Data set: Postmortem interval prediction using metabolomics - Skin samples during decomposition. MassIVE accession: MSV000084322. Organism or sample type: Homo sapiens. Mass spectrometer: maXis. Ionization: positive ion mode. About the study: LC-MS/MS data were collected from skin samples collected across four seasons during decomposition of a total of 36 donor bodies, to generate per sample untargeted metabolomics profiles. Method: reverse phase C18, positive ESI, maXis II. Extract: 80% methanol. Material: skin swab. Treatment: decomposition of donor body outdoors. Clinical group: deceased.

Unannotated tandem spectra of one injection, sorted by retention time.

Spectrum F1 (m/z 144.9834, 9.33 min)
121.968:100 144.985:90 123.965:13 122.744:4

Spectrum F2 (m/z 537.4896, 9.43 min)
537.497:100 282.276:17 181.154:16 299.185:13 489.806:13 389.298:11 325.154:10 489.774:10 167.127:10 265.238:10 165.120:9 387.814:9 97.108:8 281.294:8 363.788:7 245.222:7 325.202:6 262.254:6 381.246:5 500.353:5 264.271:4 313.212:4

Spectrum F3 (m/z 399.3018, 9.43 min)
397.341:100 399.305:78 163.076:42 173.115:17 234.068:14 131.086:13 396.367:13 233.065:13 336.232:11 379.313:11 338.107:10 338.894:9 193.058:9

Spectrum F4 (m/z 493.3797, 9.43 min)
493.383:100 381.258:14 269.136:11 382.252:8 100.085:5 381.195:5 383.292:4 177.135:3 198.056:3 408.389:3 453.010:3 266.965:2 487.847:2 416.807:2 383.248:2 384.932:2 267.207:1 325.198:1

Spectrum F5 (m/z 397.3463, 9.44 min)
395.381:100 81.071:70 327.283:63 339.109:62 395.046:55 161.129:50 338.119:49 214.166:36 100.075:33 221.218:31 337.099:18

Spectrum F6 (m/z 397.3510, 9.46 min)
337.099:100 395.342:97 145.102:95 81.057:91 339.340:76 395.370:74 338.101:73 135.125:69 189.153:66 325.282:62 139.138:61 161.138:59 179.117:55 159.108:47 395.305:38

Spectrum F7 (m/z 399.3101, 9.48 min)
399.307:100 397.340:19 181.082:14 179.164:13 283.930:10 308.772:7 397.304:4

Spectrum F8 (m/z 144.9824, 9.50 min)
121.967:100 121.939:24 133.960:21 131.944:18 121.926:17 123.953:13

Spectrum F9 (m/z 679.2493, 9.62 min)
365.135:100 337.105:49 366.143:18 338.112:13 337.052:8 365.011:3 339.120:3 663.490:2

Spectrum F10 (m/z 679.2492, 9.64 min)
365.135:100 337.100:49 366.143:35 365.084:16 338.111:15 367.125:5 339.179:3 677.491:3 676.500:2 323.159:2 676.561:2 183.097:2 445.239:2 233.080:2 328.073:2 366.046:2 677.696:2

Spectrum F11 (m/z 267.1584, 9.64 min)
249.141:100 208.099:78 151.113:67 189.121:66 231.061:27

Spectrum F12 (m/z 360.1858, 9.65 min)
163.076:100 305.126:13 344.151:11 358.254:11 266.954:5

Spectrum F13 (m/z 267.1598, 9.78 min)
229.095:100 249.145:87 234.160:80 204.947:78 176.054:53 135.866:42

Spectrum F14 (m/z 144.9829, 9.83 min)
121.966:100 103.956:30 131.957:20 103.931:18 121.929:18 123.962:13

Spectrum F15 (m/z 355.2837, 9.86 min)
353.079:100 338.312:82 353.273:56

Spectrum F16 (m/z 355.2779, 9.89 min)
355.281:100 353.271:14 218.900:8 353.090:6 297.199:5 147.050:5

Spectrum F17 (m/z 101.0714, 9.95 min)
101.071:100 90.928:20 88.021:15

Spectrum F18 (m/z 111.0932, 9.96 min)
97.010:100 99.013:80 109.023:56 89.004:44 100.014:42 96.015:41 88.007:40 98.013:35 99.913:34 90.949:33 100.953:31 87.005:25

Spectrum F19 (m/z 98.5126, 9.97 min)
98.510:100 86.507:55 96.012:54 87.505:43 86.880:14
